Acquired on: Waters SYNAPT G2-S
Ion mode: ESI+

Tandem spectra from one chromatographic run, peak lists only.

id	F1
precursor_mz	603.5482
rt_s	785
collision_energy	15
mass/charge | RA
:--- | :---
67.056 | 1.5
81.072 | 2.3
83.088 | 1.5
95.088 | 4.3
107.089 | 3.1
109.104 | 1.5
119.090 | 3.7
123.118 | 1.9
151.152 | 2.4
161.138 | 1.8
263.244 | 2.6
264.273 | 3.8
265.275 | 2.3
603.547 | 100.0

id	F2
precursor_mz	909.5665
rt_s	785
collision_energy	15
mass/charge | RA
:--- | :---
203.054 | 2.2
203.061 | 1.8
265.014 | 3.8
283.025 | 78.0
284.029 | 4.9
341.312 | 6.2
443.260 | 2.3
627.548 | 5.8
628.548 | 1.8
629.562 | 1.6
649.530 | 23.1
650.532 | 10.4
651.540 | 4.2
909.565 | 100.0

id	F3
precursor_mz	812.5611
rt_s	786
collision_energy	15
mass/charge | RA
:--- | :---
341.313 | 30.3
342.317 | 8.7
354.311 | 2.6
374.277 | 2.8
627.548 | 100.0
628.553 | 46.2
629.559 | 14.9
630.566 | 3.3
812.563 | 6.4

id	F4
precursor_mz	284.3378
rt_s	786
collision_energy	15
mass/charge | RA
:--- | :---
132.061 | 6.9
149.071 | 3.7
158.094 | 2.0
165.104 | 1.7
188.805 | 1.6
214.056 | 9.8
214.080 | 1.4
214.091 | 1.4
217.077 | 2.1
237.133 | 1.8
240.233 | 2.2
248.185 | 2.1
276.767 | 2.4
284.338 | 100.0

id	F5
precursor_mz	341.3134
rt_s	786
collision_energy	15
mass/charge | RA
:--- | :---
91.056 | 10.4
129.072 | 9.3
159.118 | 7.5
161.101 | 7.0
165.138 | 7.9
192.052 | 17.5
192.188 | 13.4
233.195 | 8.9
240.237 | 100.0
241.241 | 15.0
242.140 | 7.3
291.224 | 7.7
306.201 | 8.4
341.314 | 51.8

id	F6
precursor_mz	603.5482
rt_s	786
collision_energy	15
mass/charge | RA
:--- | :---
67.056 | 1.6
81.071 | 3.9
83.088 | 1.2
91.057 | 1.1
93.074 | 1.6
95.088 | 2.5
119.087 | 1.3
123.121 | 1.5
161.137 | 1.1
175.152 | 1.3
263.242 | 3.2
264.278 | 3.1
269.230 | 1.1
603.548 | 100.0

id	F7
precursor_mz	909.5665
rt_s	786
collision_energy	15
mass/charge | RA
:--- | :---
203.057 | 2.3
265.015 | 4.2
283.026 | 76.0
284.030 | 6.1
341.313 | 7.2
342.317 | 2.1
627.545 | 11.8
628.553 | 4.5
649.533 | 22.6
650.531 | 4.2
650.545 | 2.0
651.541 | 1.6
909.565 | 100.0

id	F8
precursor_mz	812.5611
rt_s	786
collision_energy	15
mass/charge | RA
:--- | :---
91.057 | 2.0
133.105 | 2.1
269.234 | 2.9
341.313 | 26.1
342.319 | 7.1
354.309 | 2.1
627.549 | 100.0
628.554 | 46.8
629.559 | 17.1
630.561 | 3.7
812.564 | 7.5

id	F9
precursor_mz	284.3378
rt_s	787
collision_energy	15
mass/charge | RA
:--- | :---
96.090 | 2.8
111.118 | 1.5
137.081 | 1.3
148.977 | 1.9
187.113 | 1.8
196.962 | 1.7
205.092 | 1.3
208.126 | 3.2
213.799 | 1.3
222.113 | 1.7
226.085 | 1.7
235.033 | 1.3
267.129 | 1.3
284.338 | 100.0

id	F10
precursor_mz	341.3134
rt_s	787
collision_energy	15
mass/charge | RA
:--- | :---
95.090 | 14.3
109.104 | 11.9
127.032 | 8.0
173.135 | 12.6
222.060 | 11.5
232.911 | 9.1
240.233 | 30.8
240.239 | 100.0
241.238 | 24.9
255.243 | 9.4
271.137 | 9.1
304.210 | 11.9
328.165 | 7.7
341.312 | 94.7

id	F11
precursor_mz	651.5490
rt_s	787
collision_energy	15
mass/charge | RA
:--- | :---
105.072 | 7.1
131.087 | 12.5
133.104 | 7.5
149.075 | 6.4
155.089 | 5.6
228.107 | 5.3
522.843 | 6.1
528.121 | 10.1
531.727 | 6.4
564.442 | 5.7
623.775 | 7.7
636.335 | 6.9
649.636 | 6.8
651.547 | 100.0

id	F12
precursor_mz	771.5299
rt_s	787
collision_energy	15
mass/charge | RA
:--- | :---
195.007 | 58.3
239.767 | 5.5
273.125 | 5.4
366.676 | 8.4
398.016 | 5.8
577.530 | 16.8
599.517 | 12.2
617.890 | 6.5
717.474 | 14.9
738.588 | 8.6
739.628 | 6.0
757.517 | 6.3
757.532 | 5.2
771.531 | 100.0

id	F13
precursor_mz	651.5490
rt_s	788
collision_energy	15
mass/charge | RA
:--- | :---
91.057 | 8.9
129.074 | 7.8
131.088 | 9.6
131.093 | 7.5
145.105 | 11.4
179.084 | 6.9
223.155 | 8.3
341.308 | 10.8
426.120 | 7.1
435.337 | 6.6
445.920 | 9.5
596.567 | 6.5
651.540 | 37.5
651.550 | 100.0

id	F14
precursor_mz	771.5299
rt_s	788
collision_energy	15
mass/charge | RA
:--- | :---
83.090 | 6.4
117.095 | 6.3
195.008 | 84.6
224.030 | 11.4
283.026 | 6.4
321.286 | 11.2
577.534 | 19.8
599.501 | 11.7
605.313 | 7.6
728.467 | 7.4
738.869 | 10.2
757.440 | 7.1
760.094 | 8.6
771.531 | 100.0

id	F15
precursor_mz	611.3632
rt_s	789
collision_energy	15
mass/charge | RA
:--- | :---
159.063 | 14.7
184.101 | 16.9
231.123 | 5.1
243.117 | 6.0
243.124 | 7.0
255.241 | 7.3
261.133 | 59.3
334.784 | 6.2
404.186 | 5.2
513.382 | 100.0
514.381 | 19.3
514.392 | 28.6
515.379 | 8.5
611.364 | 22.7

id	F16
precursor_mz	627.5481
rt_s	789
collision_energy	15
mass/charge | RA
:--- | :---
81.072 | 2.0
91.057 | 4.0
95.088 | 3.2
105.072 | 2.8
119.089 | 3.9
131.089 | 2.3
133.105 | 3.0
171.122 | 2.1
203.184 | 3.6
269.233 | 1.8
341.313 | 47.1
342.316 | 9.7
395.324 | 2.2
627.549 | 100.0

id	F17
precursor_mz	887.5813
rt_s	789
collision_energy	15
mass/charge | RA
:--- | :---
147.120 | 5.4
269.232 | 11.2
275.205 | 5.0
283.024 | 13.0
284.028 | 6.2
287.244 | 5.7
341.313 | 37.6
342.316 | 11.6
343.271 | 5.0
627.548 | 100.0
628.548 | 31.9
628.561 | 13.5
629.562 | 11.6
887.588 | 13.0

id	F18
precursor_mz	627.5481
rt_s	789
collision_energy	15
mass/charge | RA
:--- | :---
81.072 | 2.0
91.057 | 4.5
95.088 | 2.6
105.072 | 2.3
109.105 | 2.6
119.088 | 2.5
131.089 | 1.9
133.105 | 3.1
203.184 | 3.7
269.232 | 2.7
341.313 | 47.3
342.316 | 9.6
395.324 | 2.5
627.548 | 100.0

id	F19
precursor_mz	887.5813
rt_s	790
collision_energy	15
mass/charge | RA
:--- | :---
133.106 | 6.9
157.104 | 4.8
199.116 | 4.5
269.235 | 14.1
283.025 | 6.9
341.312 | 46.2
342.316 | 15.3
343.269 | 5.8
395.324 | 4.6
627.547 | 100.0
628.554 | 32.7
629.560 | 14.7
631.504 | 6.9
887.590 | 16.7

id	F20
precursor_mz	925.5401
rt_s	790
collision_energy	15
mass/charge | RA
:--- | :---
264.275 | 3.4
299.000 | 14.7
341.312 | 5.7
426.780 | 3.1
550.065 | 3.1
627.549 | 5.2
665.509 | 3.2
679.507 | 3.5
812.557 | 4.9
887.585 | 3.3
909.556 | 8.2
909.574 | 6.9
910.567 | 3.7
925.536 | 100.0

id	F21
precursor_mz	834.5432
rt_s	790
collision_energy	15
mass/charge | RA
:--- | :---
120.969 | 13.3
208.003 | 19.8
341.312 | 14.2
398.276 | 4.9
398.284 | 4.1
550.271 | 4.2
583.559 | 4.0
649.527 | 6.6
649.538 | 6.2
650.532 | 6.1
651.545 | 100.0
652.552 | 26.5
653.564 | 28.3
834.544 | 42.3

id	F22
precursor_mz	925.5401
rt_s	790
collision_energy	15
mass/charge | RA
:--- | :---
125.051 | 1.6
262.262 | 2.5
264.275 | 1.7
299.000 | 8.8
341.313 | 3.3
341.322 | 1.5
382.181 | 4.0
459.231 | 1.9
473.723 | 1.7
627.551 | 2.0
665.498 | 4.9
818.293 | 1.8
921.833 | 2.8
925.540 | 100.0

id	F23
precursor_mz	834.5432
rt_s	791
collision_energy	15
mass/charge | RA
:--- | :---
120.969 | 16.7
208.005 | 24.0
308.305 | 4.4
341.309 | 7.8
630.557 | 4.9
649.532 | 8.8
650.533 | 7.1
651.548 | 100.0
652.534 | 5.5
652.551 | 35.2
652.564 | 8.6
653.561 | 27.2
748.513 | 7.4
834.545 | 44.9

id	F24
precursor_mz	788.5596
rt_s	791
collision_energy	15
mass/charge | RA
:--- | :---
81.071 | 5.7
264.275 | 5.8
321.752 | 5.2
354.311 | 5.5
369.319 | 6.3
388.186 | 5.4
493.388 | 6.8
603.550 | 100.0
604.550 | 36.2
605.559 | 8.4
666.335 | 5.2
726.299 | 5.9
750.471 | 6.6
788.550 | 8.0

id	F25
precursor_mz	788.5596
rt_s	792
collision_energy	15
mass/charge | RA
:--- | :---
102.853 | 4.3
184.081 | 4.6
262.259 | 5.6
405.159 | 4.4
493.396 | 6.2
493.407 | 4.9
510.807 | 4.4
603.549 | 100.0
604.550 | 52.5
606.559 | 4.7
617.445 | 4.0
732.907 | 6.6
742.917 | 11.3
788.566 | 5.7

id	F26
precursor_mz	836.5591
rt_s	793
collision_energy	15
mass/charge | RA
:--- | :---
155.015 | 4.9
208.005 | 8.1
215.183 | 5.8
268.276 | 5.5
314.106 | 6.0
577.535 | 6.3
650.534 | 5.8
651.549 | 100.0
652.547 | 40.4
652.559 | 33.3
653.563 | 77.1
654.558 | 16.6
654.573 | 13.6
836.560 | 14.9

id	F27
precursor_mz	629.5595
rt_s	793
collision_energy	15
mass/charge | RA
:--- | :---
81.073 | 2.3
91.057 | 4.2
92.060 | 3.7
93.073 | 2.0
95.087 | 3.5
96.090 | 2.0
105.072 | 4.0
131.089 | 3.5
204.186 | 3.0
341.313 | 25.1
342.317 | 31.0
343.320 | 7.5
553.376 | 2.0
629.559 | 100.0

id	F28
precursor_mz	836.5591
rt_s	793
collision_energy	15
mass/charge | RA
:--- | :---
120.971 | 7.0
183.120 | 7.0
208.004 | 8.4
341.308 | 7.0
650.543 | 8.1
651.552 | 100.0
652.549 | 23.8
652.559 | 38.2
653.557 | 31.4
653.570 | 27.9
654.289 | 7.0
654.567 | 25.4
737.834 | 7.1
836.558 | 17.0

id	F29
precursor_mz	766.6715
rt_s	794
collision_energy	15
mass/charge | RA
:--- | :---
148.951 | 19.4
210.962 | 33.7
227.039 | 20.0
264.271 | 33.4
467.382 | 72.0
468.387 | 42.4
479.049 | 24.8
493.392 | 54.8
494.405 | 61.8
526.378 | 25.7
570.170 | 22.1
577.531 | 100.0
578.531 | 19.6
766.674 | 64.7

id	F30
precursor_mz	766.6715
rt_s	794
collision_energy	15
mass/charge | RA
:--- | :---
88.042 | 12.9
109.105 | 12.6
241.202 | 13.5
467.384 | 87.0
468.388 | 44.4
474.491 | 18.6
490.983 | 14.9
493.401 | 100.0
494.406 | 26.2
495.412 | 22.3
577.530 | 74.1
578.521 | 12.6
578.532 | 25.6
726.299 | 12.6

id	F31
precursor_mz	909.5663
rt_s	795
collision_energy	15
mass/charge | RA
:--- | :---
203.057 | 3.2
265.015 | 5.0
283.025 | 78.9
284.030 | 4.4
341.312 | 5.4
342.317 | 2.0
627.547 | 4.9
628.556 | 2.4
629.556 | 1.8
649.531 | 29.8
650.536 | 13.9
651.540 | 2.6
909.567 | 100.0

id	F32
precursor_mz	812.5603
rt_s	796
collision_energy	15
mass/charge | RA
:--- | :---
203.185 | 2.4
341.313 | 30.5
342.314 | 4.3
343.319 | 2.7
627.549 | 100.0
628.551 | 47.6
629.560 | 15.7
630.561 | 4.0
630.574 | 3.0
812.550 | 4.4
812.569 | 2.4

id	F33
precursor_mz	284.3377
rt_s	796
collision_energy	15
mass/charge | RA
:--- | :---
55.056 | 1.9
79.056 | 1.0
91.056 | 1.3
127.975 | 1.0
137.973 | 1.1
177.102 | 1.7
186.991 | 1.5
196.080 | 1.0
208.093 | 1.1
208.175 | 1.3
228.203 | 0.9
231.091 | 1.3
270.184 | 1.1
284.338 | 100.0

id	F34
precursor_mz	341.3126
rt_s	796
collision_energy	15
mass/charge | RA
:--- | :---
85.104 | 10.0
95.090 | 13.7
102.103 | 12.6
131.087 | 15.4
136.084 | 11.1
143.090 | 14.9
152.937 | 15.4
161.134 | 11.4
175.045 | 27.7
240.238 | 67.5
285.254 | 14.0
309.161 | 26.9
317.377 | 11.7
341.314 | 100.0

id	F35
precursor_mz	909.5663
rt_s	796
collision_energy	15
mass/charge | RA
:--- | :---
203.058 | 1.6
265.014 | 3.7
283.025 | 69.8
284.030 | 3.0
341.315 | 5.2
443.260 | 1.6
627.550 | 6.0
628.542 | 2.1
628.557 | 3.4
629.560 | 1.9
649.531 | 19.9
650.536 | 11.1
651.537 | 2.5
909.565 | 100.0

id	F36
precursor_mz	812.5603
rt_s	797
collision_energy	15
mass/charge | RA
:--- | :---
341.313 | 32.7
342.316 | 9.9
342.325 | 3.7
343.316 | 2.2
354.307 | 2.6
395.324 | 2.8
627.548 | 100.0
628.553 | 54.6
629.560 | 18.5
630.567 | 3.2
812.560 | 7.0

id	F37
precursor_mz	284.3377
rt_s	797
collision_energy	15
mass/charge | RA
:--- | :---
93.073 | 4.3
142.126 | 0.8
145.066 | 7.1
157.101 | 0.8
171.122 | 0.8
179.119 | 1.7
271.130 | 1.2
284.338 | 100.0

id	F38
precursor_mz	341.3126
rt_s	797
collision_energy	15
mass/charge | RA
:--- | :---
71.088 | 4.6
95.089 | 5.0
166.090 | 29.6
176.159 | 10.1
187.084 | 6.8
195.122 | 6.0
240.240 | 100.0
241.241 | 19.5
243.124 | 8.2
249.228 | 6.2
264.065 | 4.8
296.301 | 5.6
325.703 | 5.1
341.317 | 19.0

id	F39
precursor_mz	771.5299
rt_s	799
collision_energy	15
mass/charge | RA
:--- | :---
125.104 | 7.0
195.008 | 68.8
265.258 | 4.6
324.893 | 26.1
378.328 | 5.2
501.323 | 6.4
577.533 | 17.4
578.533 | 10.7
599.513 | 10.5
729.363 | 4.6
742.860 | 4.6
754.632 | 5.7
755.224 | 5.7
771.529 | 100.0

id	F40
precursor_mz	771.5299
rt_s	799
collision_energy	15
mass/charge | RA
:--- | :---
57.896 | 7.0
87.974 | 12.5
91.056 | 7.2
195.007 | 75.8
205.200 | 6.7
219.844 | 10.7
515.280 | 5.0
577.532 | 15.5
578.536 | 7.8
599.516 | 15.4
601.548 | 6.6
672.874 | 5.2
688.047 | 7.0
771.535 | 100.0

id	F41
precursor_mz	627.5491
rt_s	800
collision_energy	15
mass/charge | RA
:--- | :---
81.072 | 2.4
91.057 | 4.7
95.087 | 3.1
105.072 | 3.0
119.088 | 3.9
131.089 | 2.2
133.104 | 2.3
171.120 | 2.1
203.184 | 3.6
269.232 | 2.0
341.313 | 43.6
342.315 | 10.9
395.323 | 2.3
627.548 | 100.0

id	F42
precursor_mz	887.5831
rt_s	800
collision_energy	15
mass/charge | RA
:--- | :---
107.090 | 14.3
203.059 | 9.2
269.232 | 18.4
283.023 | 9.4
287.243 | 9.9
287.250 | 8.8
341.313 | 60.4
342.319 | 13.1
343.271 | 16.9
627.537 | 38.6
627.551 | 100.0
628.552 | 72.5
629.558 | 9.6
887.586 | 11.3

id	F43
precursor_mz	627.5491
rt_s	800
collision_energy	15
mass/charge | RA
:--- | :---
81.072 | 2.0
91.057 | 3.9
95.088 | 2.8
105.073 | 3.8
109.104 | 2.3
119.089 | 3.4
131.089 | 2.1
133.105 | 2.8
145.104 | 1.7
203.183 | 3.7
269.232 | 2.8
341.313 | 42.8
342.315 | 10.2
627.548 | 100.0

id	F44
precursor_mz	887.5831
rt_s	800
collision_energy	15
mass/charge | RA
:--- | :---
189.167 | 5.7
243.215 | 6.4
269.228 | 9.4
283.025 | 17.8
287.246 | 6.1
341.313 | 48.1
342.312 | 14.1
343.270 | 5.6
396.329 | 6.3
627.548 | 100.0
628.545 | 18.3
628.559 | 42.8
629.563 | 17.0
887.587 | 17.9

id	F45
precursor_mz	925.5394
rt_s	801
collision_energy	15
mass/charge | RA
:--- | :---
148.833 | 3.1
264.273 | 2.5
298.997 | 9.3
341.315 | 3.6
458.074 | 2.9
487.257 | 3.1
627.541 | 3.1
665.509 | 4.5
742.216 | 3.0
812.555 | 3.6
820.509 | 3.0
895.869 | 2.6
909.570 | 7.9
925.540 | 100.0

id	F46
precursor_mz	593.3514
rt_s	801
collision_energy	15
mass/charge | RA
:--- | :---
184.079 | 10.9
192.045 | 37.2
193.049 | 9.6
243.123 | 9.3
264.068 | 67.8
265.072 | 19.9
323.090 | 18.0
341.101 | 100.0
341.110 | 45.5
342.107 | 12.7
343.098 | 14.9
457.353 | 8.7
574.044 | 10.9
593.359 | 20.7

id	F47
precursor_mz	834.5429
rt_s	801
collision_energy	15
mass/charge | RA
:--- | :---
120.969 | 10.8
163.115 | 8.9
208.002 | 15.1
341.315 | 9.7
342.315 | 4.9
463.230 | 5.1
535.417 | 6.3
649.534 | 20.7
651.550 | 100.0
652.554 | 46.1
653.552 | 9.1
653.567 | 20.4
747.509 | 12.9
834.534 | 29.3

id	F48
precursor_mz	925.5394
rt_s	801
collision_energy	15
mass/charge | RA
:--- | :---
153.133 | 2.0
280.974 | 1.5
298.999 | 9.7
300.003 | 2.2
341.314 | 4.3
343.204 | 1.6
345.222 | 1.4
479.202 | 2.2
627.543 | 2.9
641.253 | 1.4
666.521 | 1.3
707.273 | 1.2
900.643 | 1.7
925.540 | 100.0

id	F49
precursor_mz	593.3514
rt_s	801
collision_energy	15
mass/charge | RA
:--- | :---
114.040 | 16.1
124.076 | 8.1
192.038 | 7.5
192.048 | 60.2
222.057 | 41.1
264.069 | 68.7
323.084 | 12.0
323.091 | 13.5
341.100 | 100.0
342.100 | 7.6
343.101 | 28.9
457.353 | 13.2
473.274 | 9.1
593.357 | 20.9

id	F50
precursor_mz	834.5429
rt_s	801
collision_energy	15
mass/charge | RA
:--- | :---
110.023 | 10.0
120.971 | 23.9
208.001 | 33.7
222.090 | 7.5
339.300 | 5.7
341.315 | 6.8
627.559 | 7.0
649.527 | 20.4
650.537 | 17.2
651.549 | 100.0
652.550 | 58.0
653.563 | 35.8
788.521 | 7.4
834.545 | 71.9

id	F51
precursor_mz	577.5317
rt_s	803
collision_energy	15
mass/charge | RA
:--- | :---
55.077 | 1.4
81.072 | 2.3
95.088 | 3.8
97.104 | 1.6
135.119 | 2.2
149.137 | 2.5
247.249 | 2.3
264.071 | 1.5
265.258 | 1.5
265.282 | 1.7
285.190 | 1.4
367.342 | 1.3
538.250 | 2.3
577.531 | 100.0

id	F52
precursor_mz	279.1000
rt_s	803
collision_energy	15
mass/charge | RA
:--- | :---
95.006 | 5.3
97.963 | 4.6
104.041 | 4.5
131.090 | 6.9
197.087 | 5.5
198.132 | 10.0
201.050 | 100.0
202.054 | 26.1
203.056 | 7.3
204.878 | 9.2
220.172 | 5.9
237.227 | 6.1
263.210 | 5.5
279.101 | 98.8

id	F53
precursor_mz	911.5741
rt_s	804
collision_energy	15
mass/charge | RA
:--- | :---
265.014 | 8.6
283.025 | 100.0
284.023 | 6.5
284.032 | 8.0
285.030 | 5.9
341.317 | 4.3
342.317 | 6.6
628.553 | 6.9
629.546 | 7.2
629.568 | 7.3
650.534 | 47.5
651.540 | 18.4
909.570 | 12.0
911.574 | 94.9

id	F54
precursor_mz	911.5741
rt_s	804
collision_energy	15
mass/charge | RA
:--- | :---
185.178 | 4.0
283.025 | 98.3
284.027 | 16.7
285.029 | 11.1
342.316 | 7.3
628.549 | 6.1
630.567 | 3.7
649.536 | 7.9
650.534 | 36.6
651.537 | 13.2
651.558 | 4.9
652.546 | 7.7
909.553 | 5.2
911.577 | 100.0

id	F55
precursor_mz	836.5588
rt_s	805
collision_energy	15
mass/charge | RA
:--- | :---
163.846 | 7.0
195.971 | 8.3
341.312 | 7.0
593.993 | 5.7
629.566 | 5.1
642.126 | 5.4
651.549 | 100.0
652.551 | 60.9
653.566 | 51.9
654.568 | 28.9
704.225 | 4.7
740.532 | 6.1
771.794 | 5.0
836.566 | 15.0

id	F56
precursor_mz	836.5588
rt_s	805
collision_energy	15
mass/charge | RA
:--- | :---
120.967 | 7.2
121.104 | 5.6
131.089 | 17.2
208.005 | 32.4
341.315 | 7.6
343.324 | 6.1
577.525 | 9.5
629.567 | 8.3
651.550 | 100.0
652.553 | 70.2
653.565 | 71.3
654.569 | 23.4
762.388 | 5.6
836.561 | 31.4

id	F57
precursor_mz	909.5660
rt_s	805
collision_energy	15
mass/charge | RA
:--- | :---
203.059 | 3.2
265.012 | 2.7
265.017 | 3.0
283.025 | 81.5
284.030 | 4.5
341.314 | 5.9
627.547 | 9.0
628.548 | 2.8
629.566 | 3.1
649.531 | 23.5
650.532 | 10.5
651.530 | 2.7
667.544 | 3.2
909.567 | 100.0

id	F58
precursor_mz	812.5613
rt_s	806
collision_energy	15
mass/charge | RA
:--- | :---
105.071 | 2.4
341.312 | 27.9
342.315 | 4.8
343.320 | 2.1
354.302 | 2.1
421.280 | 2.0
627.550 | 100.0
628.550 | 38.2
629.557 | 24.8
630.572 | 4.6
812.560 | 9.7

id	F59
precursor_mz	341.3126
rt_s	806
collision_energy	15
mass/charge | RA
:--- | :---
115.025 | 6.0
123.088 | 4.6
145.104 | 5.8
151.062 | 7.8
175.147 | 6.8
185.065 | 5.4
192.045 | 4.6
199.151 | 13.8
240.173 | 5.8
240.236 | 100.0
264.070 | 7.6
277.843 | 7.8
324.220 | 6.2
341.313 | 40.0

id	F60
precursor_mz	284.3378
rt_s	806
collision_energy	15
mass/charge | RA
:--- | :---
83.062 | 5.7
107.079 | 5.4
110.073 | 9.2
119.077 | 4.0
134.091 | 6.5
141.072 | 3.9
156.087 | 3.6
181.037 | 4.4
183.096 | 4.2
187.080 | 6.2
227.171 | 10.1
236.098 | 4.9
266.200 | 7.2
284.338 | 100.0
